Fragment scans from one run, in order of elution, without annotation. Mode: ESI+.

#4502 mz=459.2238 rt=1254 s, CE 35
low abundance, below 5%:
165.132; 212.978; 307.267; 403.222
less abundant, 5-25%:
133.155; 248.986; 288.104; 306.222; 413.161; 423.108; 440.994
abundant, above 25% of base peak:
193.125; 211.149; 231.102

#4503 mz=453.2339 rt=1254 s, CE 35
less abundant, 5-25%:
229.236; 235.991; 257.024; 287.102; 291.068; 306.383; 307.180; 312.118; 322.113; 323.038; 332.316; 334.835; 341.118; 350.781; 409.161; 411.075; 412.057; 416.953; 421.096; 423.092; 437.184; 438.970
abundant, above 25% of base peak:
187.113; 205.110; 275.018; 407.105; 425.449; 435.093

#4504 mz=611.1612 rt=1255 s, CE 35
low abundance, below 5%:
237.201; 287.071; 592.303
less abundant, 5-25%:
195.064; 196.145; 236.140; 365.256; 366.312; 368.353; 369.258; 399.277; 436.185; 437.172; 450.235; 579.241; 593.208
abundant, above 25% of base peak:
397.236; 398.227; 448.169; 449.198; 578.229

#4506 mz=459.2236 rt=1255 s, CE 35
low abundance, below 5%:
133.040; 155.181; 249.137; 253.151; 319.211; 403.157; 413.309; 415.297; 440.243
less abundant, 5-25%:
212.805; 288.312; 307.241; 423.172
abundant, above 25% of base peak:
193.226; 211.080; 231.011; 306.143; 441.099

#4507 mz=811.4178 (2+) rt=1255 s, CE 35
low abundance, below 5%:
727.704; 789.127; 794.129; 994.497; 1066.608; 1222.601
less abundant, 5-25%:
666.055; 680.904; 722.644; 737.426; 788.110; 793.236; 801.694; 1065.608; 1164.535; 1165.568; 1221.615
abundant, above 25% of base peak:
680.104; 736.585

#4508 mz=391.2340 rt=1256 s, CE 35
low abundance, below 5%:
289.044; 308.774; 330.307; 331.157; 334.833; 343.117; 347.196; 360.017; 363.312; 368.326; 375.210
less abundant, 5-25%:
149.033; 211.239; 260.941; 269.115; 269.965; 285.047; 311.000; 321.036; 344.987; 355.139; 359.281; 374.341; 375.906; 381.983
abundant, above 25% of base peak:
301.065; 350.040; 373.152

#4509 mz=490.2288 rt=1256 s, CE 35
low abundance, below 5%:
321.322; 331.999; 401.981; 408.832; 418.357; 426.179; 427.930; 457.489; 473.275
less abundant, 5-25%:
154.986; 177.105; 189.144; 295.843; 328.193; 334.070; 436.161; 444.127; 446.032; 455.089; 467.124; 474.029; 481.400
abundant, above 25% of base peak:
244.104; 454.269; 472.069

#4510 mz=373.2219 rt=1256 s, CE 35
low abundance, below 5%:
148.168; 205.112; 260.095; 292.350; 300.047; 348.779
less abundant, 5-25%:
133.172; 163.899; 193.122; 220.820; 268.699; 281.149; 311.124; 313.263; 314.270; 327.113; 328.789; 331.310; 337.355; 338.312; 339.265; 345.009; 346.397; 356.371
abundant, above 25% of base peak:
211.146; 341.159; 355.173; 357.088

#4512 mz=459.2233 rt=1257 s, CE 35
low abundance, below 5%:
137.124; 144.144; 145.063; 155.175; 235.106; 249.115; 253.087; 270.105; 295.241; 415.280
less abundant, 5-25%:
175.163; 231.030; 288.235; 307.218; 319.155; 405.097; 423.231
abundant, above 25% of base peak:
193.244; 211.124; 306.149; 441.185

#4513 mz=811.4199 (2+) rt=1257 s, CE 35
low abundance, below 5%:
450.269; 727.790; 789.100; 994.414; 1066.602; 1222.615
less abundant, 5-25%:
665.765; 666.488; 681.052; 722.455; 723.102; 737.481; 788.129; 793.467; 801.857; 1065.511; 1164.589; 1165.578; 1221.527
abundant, above 25% of base peak:
680.098; 736.610

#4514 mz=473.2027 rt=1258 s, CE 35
low abundance, below 5%:
189.133; 231.102; 311.182; 333.189; 368.945; 411.247; 457.163
less abundant, 5-25%:
307.215; 366.806; 382.787; 385.137; 387.060; 429.256; 437.164; 458.194
abundant, above 25% of base peak:
225.236; 427.080; 455.091

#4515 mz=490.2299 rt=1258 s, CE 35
low abundance, below 5%:
154.923; 177.101; 197.046; 226.962; 296.225; 297.213; 318.081; 340.269; 351.173; 358.286; 365.241; 408.827; 445.025; 455.125
less abundant, 5-25%:
295.337; 328.193; 427.702; 436.233; 444.065; 446.218; 457.753; 473.294; 481.659
abundant, above 25% of base peak:
244.128; 454.222; 472.140

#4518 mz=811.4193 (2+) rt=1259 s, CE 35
low abundance, below 5%:
450.201; 793.966; 1066.497; 1221.575; 1222.630
less abundant, 5-25%:
665.849; 666.600; 681.029; 722.621; 727.718; 737.471; 787.878; 788.671; 793.085; 801.689; 994.544; 1065.498; 1164.509; 1165.506
abundant, above 25% of base peak:
680.076; 736.586

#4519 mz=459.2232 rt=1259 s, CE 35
low abundance, below 5%:
135.105; 137.177; 217.191; 235.205; 412.231; 426.298; 427.094
less abundant, 5-25%:
143.963; 175.208; 231.068; 253.169; 270.243; 295.237; 307.249; 319.202; 405.189; 413.128; 415.334; 442.974
abundant, above 25% of base peak:
193.221; 211.260; 288.143; 306.188; 423.186; 441.280

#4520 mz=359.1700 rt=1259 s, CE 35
low abundance, below 5%:
340.286
less abundant, 5-25%:
341.111
abundant, above 25% of base peak:
197.135

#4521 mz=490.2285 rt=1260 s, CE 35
low abundance, below 5%:
265.116; 309.223; 310.245; 319.396; 351.138; 359.219; 369.144; 398.188; 416.145; 446.715; 448.922; 457.733; 459.809; 462.340; 478.362
less abundant, 5-25%:
177.154; 189.139; 244.045; 409.172; 444.185; 446.046; 455.089; 464.527; 471.470; 473.128; 481.347
abundant, above 25% of base peak:
454.121; 472.117

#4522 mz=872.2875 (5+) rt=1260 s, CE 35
low abundance, below 5%:
520.326; 830.264; 965.785; 1070.722; 1152.580
less abundant, 5-25%:
576.881; 801.955; 1068.358; 1106.600
abundant, above 25% of base peak:
1069.042

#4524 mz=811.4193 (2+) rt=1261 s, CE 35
low abundance, below 5%:
666.936; 681.478; 723.697; 727.549; 793.999; 802.054; 994.612; 1066.532; 1166.611; 1222.680
less abundant, 5-25%:
666.049; 722.701; 737.495; 788.081; 789.076; 793.119; 1065.556; 1164.557; 1165.547; 1221.588
abundant, above 25% of base peak:
679.843; 680.494; 736.594

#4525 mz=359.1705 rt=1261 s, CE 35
less abundant, 5-25%:
341.055
abundant, above 25% of base peak:
197.077

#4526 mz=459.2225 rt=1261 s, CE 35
low abundance, below 5%:
271.213; 283.080; 293.901; 371.306; 444.012
less abundant, 5-25%:
153.163; 230.896; 235.065; 253.147; 270.230; 289.307; 295.267; 307.321; 319.031; 385.141; 405.285; 415.336; 437.394; 440.316; 442.985; 449.826
abundant, above 25% of base peak:
193.207; 211.226; 288.271; 306.190; 413.217; 423.282; 441.109

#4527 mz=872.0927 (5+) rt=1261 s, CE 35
low abundance, below 5%:
577.498; 965.951; 1070.002; 1152.640
less abundant, 5-25%:
576.803; 801.924; 830.361; 1106.640
abundant, above 25% of base peak:
1068.948

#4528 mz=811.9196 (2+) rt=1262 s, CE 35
low abundance, below 5%:
667.033; 681.496; 1065.684
less abundant, 5-25%:
666.289; 679.988; 723.074; 728.191; 736.452; 788.408; 789.132; 793.768; 802.573; 1066.535; 1164.558; 1165.594; 1166.556; 1222.665
abundant, above 25% of base peak:
680.602; 737.145

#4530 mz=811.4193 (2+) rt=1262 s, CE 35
low abundance, below 5%:
538.185; 666.864; 723.540; 995.465
less abundant, 5-25%:
666.118; 681.362; 722.666; 727.736; 728.557; 789.093; 793.045; 793.851; 801.664; 994.432; 1065.486; 1066.514; 1165.553; 1166.555; 1221.589; 1222.549; 1223.625
abundant, above 25% of base peak:
679.837; 680.549; 736.333; 736.941; 737.591; 788.157; 1164.542

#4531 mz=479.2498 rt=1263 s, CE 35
low abundance, below 5%:
235.198; 291.809; 303.227; 326.123; 334.296; 358.190; 424.139; 457.312; 461.748; 467.679
less abundant, 5-25%:
194.948; 213.165; 289.921; 299.163; 381.853; 398.127; 407.219; 425.230; 433.128; 435.327; 437.885; 442.318; 456.543; 469.792
abundant, above 25% of base peak:
317.169; 443.198; 460.314; 461.027

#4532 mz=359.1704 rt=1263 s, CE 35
low abundance, below 5%:
327.171; 343.119
abundant, above 25% of base peak:
197.112; 341.000

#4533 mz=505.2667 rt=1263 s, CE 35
less abundant, 5-25%:
192.982; 293.221; 298.958; 325.222; 364.664; 371.674; 390.747; 397.042; 403.324; 408.141; 418.315; 419.186; 423.953; 429.163; 441.157; 459.039; 461.112; 469.251; 478.310; 487.821; 489.809; 496.465
abundant, above 25% of base peak:
283.068; 343.165; 445.046; 472.977; 487.033; 488.950

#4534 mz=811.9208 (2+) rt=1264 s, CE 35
low abundance, below 5%:
308.260; 728.582; 793.402; 994.515; 995.576; 1065.582; 1067.528; 1221.553; 1223.600
less abundant, 5-25%:
666.512; 681.061; 722.848; 723.654; 788.454; 789.097; 794.111; 802.205; 1066.554; 1164.671; 1165.591; 1166.624; 1222.545
abundant, above 25% of base peak:
680.258; 736.814; 737.550

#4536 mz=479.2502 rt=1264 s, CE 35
low abundance, below 5%:
230.904; 316.977; 437.928
less abundant, 5-25%:
195.121; 248.948; 389.216; 407.156; 425.041
abundant, above 25% of base peak:
177.152; 213.133; 442.892; 460.406; 461.087

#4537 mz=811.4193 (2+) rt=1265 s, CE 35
low abundance, below 5%:
794.042; 994.526; 1066.496; 1166.624; 1222.619
less abundant, 5-25%:
666.075; 681.029; 722.423; 723.175; 727.796; 737.460; 787.865; 788.573; 793.246; 801.769; 1065.520; 1164.568; 1165.599; 1221.582
abundant, above 25% of base peak:
680.103; 736.607

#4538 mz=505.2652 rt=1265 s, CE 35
low abundance, below 5%:
289.302; 423.663
less abundant, 5-25%:
175.215; 211.234; 241.135; 292.969; 325.053; 365.880; 372.975; 384.912; 387.123; 396.945; 403.331; 407.180; 415.202; 419.252; 439.752; 443.255; 459.224; 461.064; 469.171; 491.230
abundant, above 25% of base peak:
283.027; 343.254; 445.130; 473.235; 487.118; 488.770

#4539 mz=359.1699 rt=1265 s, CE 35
low abundance, below 5%:
217.172; 296.870; 313.155; 339.163; 344.881
less abundant, 5-25%:
326.957
abundant, above 25% of base peak:
197.238; 341.110; 343.015

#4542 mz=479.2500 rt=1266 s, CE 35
low abundance, below 5%:
285.288; 317.179; 389.167
less abundant, 5-25%:
195.238; 249.104; 407.219; 424.999; 442.046; 460.335
abundant, above 25% of base peak:
177.228; 213.109; 442.888; 461.054

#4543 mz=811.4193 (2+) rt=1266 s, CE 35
low abundance, below 5%:
727.621; 788.917; 994.513; 1066.568
less abundant, 5-25%:
665.819; 666.613; 680.927; 722.662; 737.534; 788.159; 793.264; 801.553; 1065.542; 1164.599; 1165.632; 1221.589; 1222.581
abundant, above 25% of base peak:
680.086; 736.615

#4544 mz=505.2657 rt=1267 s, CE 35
low abundance, below 5%:
244.298; 367.215; 416.917; 418.282; 424.074; 459.170; 467.209; 490.276
less abundant, 5-25%:
175.198; 223.115; 294.963; 298.956; 324.905; 343.168; 373.148; 385.106; 441.223; 461.269; 464.160; 473.164; 477.140; 481.740; 486.517; 488.415; 489.223
abundant, above 25% of base peak:
282.975; 445.094; 487.179

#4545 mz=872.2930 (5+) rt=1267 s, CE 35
low abundance, below 5%:
506.376; 568.018; 1144.060
less abundant, 5-25%:
520.210; 563.053; 576.880; 801.898; 830.151; 965.788; 1039.503; 1070.179; 1106.703; 1152.615
abundant, above 25% of base peak:
1068.541; 1069.144

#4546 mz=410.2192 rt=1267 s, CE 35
low abundance, below 5%:
187.111; 205.112; 246.233; 252.221
abundant, above 25% of base peak:
144.111; 270.158; 288.116

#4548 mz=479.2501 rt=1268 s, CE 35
low abundance, below 5%:
230.959; 455.039; 470.280
less abundant, 5-25%:
195.192; 248.992; 407.146; 425.237; 438.026; 442.333
abundant, above 25% of base peak:
177.142; 213.105; 442.997; 460.935

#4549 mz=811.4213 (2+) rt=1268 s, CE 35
low abundance, below 5%:
308.148; 727.671; 801.701; 994.422; 1166.561; 1222.583
less abundant, 5-25%:
665.858; 666.722; 681.004; 722.651; 737.518; 787.854; 788.585; 793.302; 794.053; 1065.510; 1066.569; 1164.568; 1165.558; 1221.581
abundant, above 25% of base peak:
680.094; 736.596

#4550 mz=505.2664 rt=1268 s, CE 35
low abundance, below 5%:
193.233; 361.155; 460.551; 475.076
less abundant, 5-25%:
175.169; 211.058; 223.116; 239.149; 241.218; 325.094; 343.220; 348.983; 359.041; 385.157; 414.814; 418.185; 423.888; 442.803; 459.175; 461.227; 469.298; 477.257; 488.667; 489.374
abundant, above 25% of base peak:
283.160; 445.173; 473.167; 487.170

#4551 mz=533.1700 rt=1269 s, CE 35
less abundant, 5-25%:
447.158
abundant, above 25% of base peak:
489.154

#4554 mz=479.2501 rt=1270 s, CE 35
low abundance, below 5%:
230.971; 389.172
less abundant, 5-25%:
177.197; 195.193; 249.068; 407.121; 425.109; 460.369
abundant, above 25% of base peak:
213.146; 442.893; 461.002

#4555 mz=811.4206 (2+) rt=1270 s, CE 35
low abundance, below 5%:
666.995; 728.558; 789.029; 794.255; 994.476; 1066.519; 1166.582; 1222.639
less abundant, 5-25%:
666.060; 679.796; 722.398; 723.033; 727.734; 737.477; 788.138; 793.400; 801.698; 1065.453; 1164.569; 1165.566; 1221.634
abundant, above 25% of base peak:
680.525; 736.589

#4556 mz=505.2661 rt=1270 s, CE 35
less abundant, 5-25%:
175.229; 193.091; 267.203; 298.978; 324.868; 343.286; 359.108; 383.215; 384.190; 385.007; 407.220; 411.244; 423.899; 435.162; 439.027; 447.427; 461.301; 472.276; 473.055; 479.787; 482.833; 488.445; 489.163; 490.307; 492.037
abundant, above 25% of base peak:
283.106; 445.057; 487.114

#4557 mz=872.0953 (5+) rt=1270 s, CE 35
low abundance, below 5%:
520.457; 1106.433; 1152.576
less abundant, 5-25%:
576.980; 801.930
abundant, above 25% of base peak:
1068.941

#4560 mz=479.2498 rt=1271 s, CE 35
low abundance, below 5%:
231.117; 438.005; 442.178
less abundant, 5-25%:
177.180; 195.150; 249.049; 407.124; 425.038
abundant, above 25% of base peak:
213.062; 442.916; 460.900

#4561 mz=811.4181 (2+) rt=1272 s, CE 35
low abundance, below 5%:
727.717; 789.001; 793.981; 994.491; 1066.517; 1166.586; 1222.510
less abundant, 5-25%:
666.119; 681.020; 722.439; 723.130; 737.542; 788.154; 793.238; 801.689; 1065.535; 1164.557; 1165.550; 1221.622
abundant, above 25% of base peak:
680.082; 736.600

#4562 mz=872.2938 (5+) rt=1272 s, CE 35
low abundance, below 5%:
520.194; 830.324; 1039.402; 1070.136; 1152.672
less abundant, 5-25%:
576.740; 801.950; 965.854; 1068.345; 1106.613
abundant, above 25% of base peak:
1068.963

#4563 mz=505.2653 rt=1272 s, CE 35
less abundant, 5-25%:
193.128; 210.903; 283.138; 299.205; 313.087; 325.244; 343.158; 346.252; 404.138; 417.742; 423.741; 424.916; 458.933; 461.169; 468.804; 469.527; 472.459; 474.493; 488.158; 488.816; 489.547; 490.365; 491.900; 494.045; 496.380
abundant, above 25% of base peak:
445.138; 473.184; 487.268

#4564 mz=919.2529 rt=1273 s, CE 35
less abundant, 5-25%:
464.295; 489.252; 532.852; 552.963; 607.479; 625.356; 671.215; 678.238; 680.315; 689.454; 726.482; 756.730; 794.630; 853.089; 854.992; 902.354
abundant, above 25% of base peak:
338.886; 366.731; 543.049; 672.895; 777.503; 829.216; 881.419; 882.497; 883.351; 896.277; 900.901; 901.506

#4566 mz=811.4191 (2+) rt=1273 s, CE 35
low abundance, below 5%:
308.109; 723.535; 994.525; 1066.637; 1166.549; 1222.604
less abundant, 5-25%:
665.798; 666.552; 681.008; 722.609; 727.736; 737.474; 787.864; 788.604; 793.262; 801.843; 1065.562; 1164.524; 1165.503; 1221.591
abundant, above 25% of base peak:
680.081; 736.603

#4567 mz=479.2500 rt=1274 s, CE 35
low abundance, below 5%:
271.221; 283.078; 287.146; 299.254; 303.178; 348.135; 363.235; 381.113; 429.256; 440.981
less abundant, 5-25%:
195.050; 213.009; 230.996; 248.850; 251.150; 316.976; 325.136; 332.267; 404.119; 407.186; 425.183; 433.297; 437.886; 442.146; 443.016; 455.427; 470.116
abundant, above 25% of base peak:
461.292

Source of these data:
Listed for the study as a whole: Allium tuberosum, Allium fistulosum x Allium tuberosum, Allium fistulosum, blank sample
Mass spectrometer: LTQ-FT (Thermo Fisher Scientific)
Run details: tissue: leaf; organism: Allium tuberosum; cultivar: Kinumidori
Title: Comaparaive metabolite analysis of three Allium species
